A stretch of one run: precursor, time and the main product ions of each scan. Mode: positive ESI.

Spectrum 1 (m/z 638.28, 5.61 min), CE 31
621.55	264
620.40	999
619.37	821
607.69	284
606.70	278
605.24	538
603.36	295
582.36	234
581.29	945
578.13	150
577.44	188
549.20	157
544.88	182
538.98	199
525.56	176
428.65	161
359.23	585
339.40	522

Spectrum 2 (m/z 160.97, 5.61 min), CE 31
143.05	47
129.06	999

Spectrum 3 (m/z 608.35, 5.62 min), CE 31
591.20	999
590.24	311
589.36	121
575.52	41
559.52	94

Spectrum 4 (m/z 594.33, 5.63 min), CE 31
577.19	999
576.58	254
575.44	45
562.35	88
561.40	144
505.10	146
504.33	42
432.89	218
431.92	51
360.87	198
360.05	51
289.12	525
288.49	208
216.87	111

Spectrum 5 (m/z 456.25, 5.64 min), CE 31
439.13	999

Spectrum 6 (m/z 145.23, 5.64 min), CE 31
127.05	507
103.09	51
86.16	80
85.09	999

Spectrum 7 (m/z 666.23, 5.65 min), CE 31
649.06	999
647.89	91
639.37	81
635.55	95
577.02	119
504.82	283
485.32	51
433.10	294
432.33	59
431.24	692
399.21	92
367.32	56
360.91	227
360.18	60
289.01	673
288.23	77
216.95	59
216.09	66

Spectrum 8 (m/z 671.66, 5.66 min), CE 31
659.24	177
654.82	228
653.17	999
651.39	126
650.53	177
639.55	215
635.25	139
616.48	146
606.97	146
599.69	279
585.27	165
509.29	320
505.61	198
436.35	158
434.21	172
417.22	321
396.36	188
367.14	139

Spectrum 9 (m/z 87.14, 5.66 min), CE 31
69.12	701
57.21	98
55.15	999

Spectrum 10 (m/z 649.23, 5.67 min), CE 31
647.55	999
631.58	227
630.10	207
621.15	81
618.74	84
617.20	142
615.37	93
605.50	107
604.68	83
603.59	193
599.43	78
588.99	245
573.69	116
570.00	76
441.42	129
395.01	128
344.33	93
321.36	145

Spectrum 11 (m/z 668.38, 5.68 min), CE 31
650.12	999
649.50	341
578.08	125
577.36	68
505.92	145
505.06	99
503.97	53
433.88	214
432.90	154
361.95	117
361.14	113
360.35	69
289.95	267
289.04	410
288.33	90
216.58	69

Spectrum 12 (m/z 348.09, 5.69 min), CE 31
331.02	999

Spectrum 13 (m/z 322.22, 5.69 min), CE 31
305.26	999
287.25	165
269.32	117
235.27	49
221.21	103
207.18	53
135.19	45

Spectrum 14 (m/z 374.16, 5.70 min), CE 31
374.48	211
362.88	197
359.11	251
357.15	974
356.11	364
355.14	870
347.02	262
345.24	415
343.14	579
341.15	999
331.41	187
329.24	285
326.99	184
317.37	196
312.99	419
281.32	538
265.15	192
255.39	192

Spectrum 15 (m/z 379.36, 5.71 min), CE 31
370.70	100
362.12	229
360.92	999
348.99	62
347.46	97
346.38	201
343.24	73
288.96	360
216.82	73
216.06	53
144.99	190

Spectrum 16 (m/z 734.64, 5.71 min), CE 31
717.46	258
716.72	610
715.60	399
705.22	167
703.30	380
702.47	395
701.50	999
692.58	162
691.53	231
689.51	315
687.12	147
675.30	276
670.23	161
659.51	251
589.43	196
437.69	170
345.17	178
343.20	202

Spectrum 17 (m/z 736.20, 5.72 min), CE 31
735.98	293
734.69	534
719.70	368
718.51	652
717.63	512
716.71	697
715.55	319
704.59	657
703.61	695
702.66	999
689.64	364
688.68	284
677.55	289
671.47	488
667.80	322
664.47	285
660.90	345
595.43	779

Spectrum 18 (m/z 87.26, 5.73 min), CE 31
69.16	578
57.17	94
55.06	999

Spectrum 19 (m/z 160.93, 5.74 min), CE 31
143.05	63
129.02	999
128.18	60

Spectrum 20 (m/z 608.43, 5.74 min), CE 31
591.26	999
590.63	370
589.56	66
575.30	50
559.47	121

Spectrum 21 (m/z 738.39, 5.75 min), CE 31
721.23	805
720.52	199
648.87	172
576.99	245
505.13	280
504.35	115
432.92	446
432.06	82
361.00	308
360.31	81
288.85	999

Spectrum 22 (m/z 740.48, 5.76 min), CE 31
722.21	807
721.15	999
720.33	113
650.22	77
649.33	121
578.02	88
577.07	186
505.90	209
504.89	298
434.05	148
433.07	327
432.32	116
361.92	93
361.03	227
360.37	110
290.02	191
288.96	651
288.14	79

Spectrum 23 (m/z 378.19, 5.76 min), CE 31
362.20	61
361.01	999
360.40	329
359.04	66
347.39	79
346.42	209
345.16	77
335.05	58
333.13	70
294.30	71
288.97	211
260.93	182
224.98	328
216.75	324
216.04	112
188.80	138
180.97	224
145.05	181

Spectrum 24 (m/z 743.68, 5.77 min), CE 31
735.43	126
730.98	169
725.90	442
725.03	999
724.02	245
711.34	111
710.43	274
696.18	136
693.10	173
685.59	295
683.06	175
602.52	144
507.87	146
507.16	111
433.37	109
292.03	247
291.22	256
290.15	188

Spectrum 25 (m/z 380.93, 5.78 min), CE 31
363.25	82
349.17	161
348.25	213
273.29	41
201.19	49
200.19	999
191.93	51
164.20	326

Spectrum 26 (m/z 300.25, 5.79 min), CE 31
283.06	999
267.08	42

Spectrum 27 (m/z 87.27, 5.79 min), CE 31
69.16	631
57.22	91
55.15	999

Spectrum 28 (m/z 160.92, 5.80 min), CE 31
143.08	45
129.02	999
128.12	49

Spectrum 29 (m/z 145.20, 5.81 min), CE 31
127.08	543
103.19	49
86.20	63
85.12	999

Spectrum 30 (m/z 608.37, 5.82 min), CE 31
591.31	999
590.60	654
589.49	105
576.38	44
575.28	46
559.51	137

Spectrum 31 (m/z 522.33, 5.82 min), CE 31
522.68	79
505.03	999
504.38	158
503.24	102
489.42	78
460.97	66
432.92	111
360.93	104
289.10	344
288.46	109
216.70	136

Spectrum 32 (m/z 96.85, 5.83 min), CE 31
97.02	318
79.15	281
69.12	999
67.19	92
55.28	928

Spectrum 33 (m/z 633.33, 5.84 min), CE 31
618.58	83
617.46	84
615.25	187
613.76	125
601.47	126
600.42	492
570.84	52
492.49	76
412.69	353
411.62	71
410.83	53
396.38	174
395.32	999
394.50	262
393.30	187
365.46	67
363.27	62
301.10	45

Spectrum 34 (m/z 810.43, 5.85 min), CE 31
793.09	722
751.47	142
750.44	385
749.37	999
721.24	117
648.89	230
625.67	98
577.22	112
576.58	140
553.41	121
552.26	559
551.26	260
505.20	200
504.49	186
433.01	355
360.92	360
289.03	649
288.40	169

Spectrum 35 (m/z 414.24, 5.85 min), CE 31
397.31	148
396.30	242
395.25	262
387.33	117
385.04	153
383.28	126
382.36	238
381.16	498
371.25	718
369.28	499
367.08	231
328.29	124
325.08	170
321.28	179
302.19	111
301.12	999
295.28	737
189.11	115

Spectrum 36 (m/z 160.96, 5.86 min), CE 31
143.10	53
129.10	999

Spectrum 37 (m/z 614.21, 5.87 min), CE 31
596.78	362
596.17	375
595.31	396
594.65	281
583.46	244
582.69	313
581.48	999
580.54	417
571.49	161
570.74	181
569.59	311
547.84	168
546.75	227
542.45	180
539.40	196
504.83	177
357.52	158
333.11	186

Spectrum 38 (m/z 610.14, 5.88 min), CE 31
593.31	154
592.19	651
591.28	999
590.65	182
576.87	47
559.37	43
355.02	96
327.22	338

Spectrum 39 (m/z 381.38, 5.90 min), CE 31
374.87	529
364.12	152
363.37	576
362.74	198
361.89	371
349.28	901
348.30	225
344.93	240
340.21	438
339.17	999
336.87	839
331.55	173
321.42	255
294.00	253
268.41	179
263.71	903
197.41	152
163.98	268

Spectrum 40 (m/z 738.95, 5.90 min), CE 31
721.41	417
720.54	172
719.62	90
707.65	107
706.91	157
705.41	118
702.87	91
696.41	397
695.43	999
694.73	285
677.63	116
649.09	100
625.02	127
597.50	152
504.84	158
347.10	100
345.16	96
289.04	176

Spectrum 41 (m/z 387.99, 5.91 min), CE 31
388.29	178
373.02	103
371.28	582
370.43	427
369.28	309
361.15	96
358.98	999
357.30	318
355.95	286
355.04	360
352.73	97
346.13	89
345.09	109
343.07	150
341.28	240
339.22	129
327.16	226
296.43	258

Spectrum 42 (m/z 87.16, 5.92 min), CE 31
69.15	691
57.10	113
55.08	999

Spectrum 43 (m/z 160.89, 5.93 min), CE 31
143.06	69
129.12	999
128.07	47

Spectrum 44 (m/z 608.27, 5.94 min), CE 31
591.24	999
590.50	279
589.48	155
588.88	53
575.42	45
559.45	98

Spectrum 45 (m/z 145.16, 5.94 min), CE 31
127.05	537
103.13	42
86.11	58
85.12	999

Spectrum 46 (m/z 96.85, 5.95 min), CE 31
79.19	101
69.25	999
68.32	523
67.08	271
55.15	419
53.15	101

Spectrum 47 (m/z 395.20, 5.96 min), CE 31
264.87	189
264.25	57
153.07	999

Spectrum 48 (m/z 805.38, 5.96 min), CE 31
789.20	467
788.27	550
787.44	811
786.74	999
785.42	758
772.97	606
772.12	663
768.59	598
761.11	659
760.16	538
759.17	633
747.58	656
745.49	412
710.97	459
691.15	498
681.28	437
617.35	448
524.26	389

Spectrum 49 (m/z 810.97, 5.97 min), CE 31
417.31	999
416.25	56

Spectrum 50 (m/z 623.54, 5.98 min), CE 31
587.19	47
426.30	999
370.17	176
314.16	58

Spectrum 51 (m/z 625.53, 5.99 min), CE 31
428.33	454
427.68	335
426.99	999
426.21	179
372.28	104
371.30	160
370.31	75
315.24	49

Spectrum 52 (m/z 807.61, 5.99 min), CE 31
787.62	456
784.03	999
776.81	838
763.29	632
762.18	903
761.14	783
760.26	794
747.05	461
740.92	431
726.36	858
687.76	917
660.97	467
626.50	592
611.48	614
609.14	983
586.76	709
428.28	546
264.37	426

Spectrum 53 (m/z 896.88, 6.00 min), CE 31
851.80	62
742.34	97
741.37	152
738.79	661
737.80	999
736.71	324
602.99	47
586.73	80
585.75	65
584.69	51
502.49	99
501.22	229
500.50	80

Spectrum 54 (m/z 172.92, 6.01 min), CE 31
141.07	999

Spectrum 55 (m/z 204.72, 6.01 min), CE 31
187.10	160
186.09	78
178.98	205
177.05	49
162.11	44
161.04	999
160.09	111
84.04	63

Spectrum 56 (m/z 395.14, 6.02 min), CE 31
264.84	271
264.12	75
153.04	999

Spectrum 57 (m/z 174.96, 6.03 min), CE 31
142.99	999

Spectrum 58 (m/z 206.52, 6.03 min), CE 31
192.10	48
191.21	223
188.98	259
188.04	265
179.17	215
178.24	69
177.03	85
175.05	125
173.94	999
171.18	41
164.99	42
163.06	120
162.13	89
161.00	97
151.09	49
150.14	41
147.28	52

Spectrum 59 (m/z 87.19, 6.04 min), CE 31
69.13	733
57.09	109
55.08	999

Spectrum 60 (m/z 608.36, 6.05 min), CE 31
591.17	999
590.10	357
573.47	57
559.53	113

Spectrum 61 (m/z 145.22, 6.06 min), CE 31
127.07	455
103.10	44
100.95	90
86.11	71
85.10	999

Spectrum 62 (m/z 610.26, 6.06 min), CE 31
593.31	135
592.27	999
591.46	619
590.71	117
575.47	42
574.52	104
560.42	58
355.08	78
339.32	46
311.29	57

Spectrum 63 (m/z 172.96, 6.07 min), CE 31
140.92	999

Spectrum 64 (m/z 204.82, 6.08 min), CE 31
188.07	68
187.09	746
186.20	427
179.00	183
177.04	58
173.06	102
172.12	82
170.06	269
168.92	110
160.92	999
84.15	60

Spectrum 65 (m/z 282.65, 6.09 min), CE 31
267.01	64
265.08	673
264.20	257
253.10	69
251.09	260
250.04	189
247.15	92
239.07	71
238.06	42
237.04	116
236.05	71
223.23	62
220.08	43
153.07	999

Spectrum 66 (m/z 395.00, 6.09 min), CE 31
395.20	44
380.69	74
379.71	52
378.30	66
377.29	162
376.43	81
364.87	136
363.03	218
362.14	157
358.92	48
351.08	53
348.74	165
334.60	70
323.27	54
264.88	364
263.74	150
153.05	999
152.09	263

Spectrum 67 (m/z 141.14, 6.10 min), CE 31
141.19	74
127.04	229
123.05	65
109.04	999
97.03	385
85.16	290
84.13	950
58.09	60

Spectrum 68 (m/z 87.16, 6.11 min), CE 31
69.09	648
57.12	81
55.19	999

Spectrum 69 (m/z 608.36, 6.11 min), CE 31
591.24	999
590.38	545
589.56	160
575.38	43
573.43	52
559.48	103
323.36	58

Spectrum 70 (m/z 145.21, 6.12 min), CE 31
127.04	438
103.14	48
100.97	40
86.16	65
85.13	999

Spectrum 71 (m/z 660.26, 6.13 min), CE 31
643.46	275
642.53	999
641.67	700
640.90	158
628.46	177
627.38	358
624.47	367
623.69	109
613.36	133
599.43	148
524.69	178
518.67	131
479.24	153
382.48	100
377.46	185
339.07	304
287.29	108
273.53	119

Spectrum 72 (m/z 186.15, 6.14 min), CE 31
169.07	534
168.28	380
167.11	802
157.13	87
154.05	133
153.08	280
151.16	85
149.09	116
143.04	69
141.09	61
140.14	45
139.18	97
126.04	95
125.04	57
123.23	130
111.11	109
110.06	999
85.19	47

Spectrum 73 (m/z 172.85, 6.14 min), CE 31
140.98	999

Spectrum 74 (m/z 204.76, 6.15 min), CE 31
188.09	43
187.05	999
186.07	596
178.99	160
173.03	74
171.99	90
170.00	225
169.21	128
161.07	600

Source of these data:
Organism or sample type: Rattus norvegicus
Instrument: Thermo Q Exactive Orbitrap
Material: brain tissue
Method: positive mode, reversed phase C18-PFP
This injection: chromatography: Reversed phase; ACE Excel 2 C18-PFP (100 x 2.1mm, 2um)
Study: Cocaine administration and withdrawal
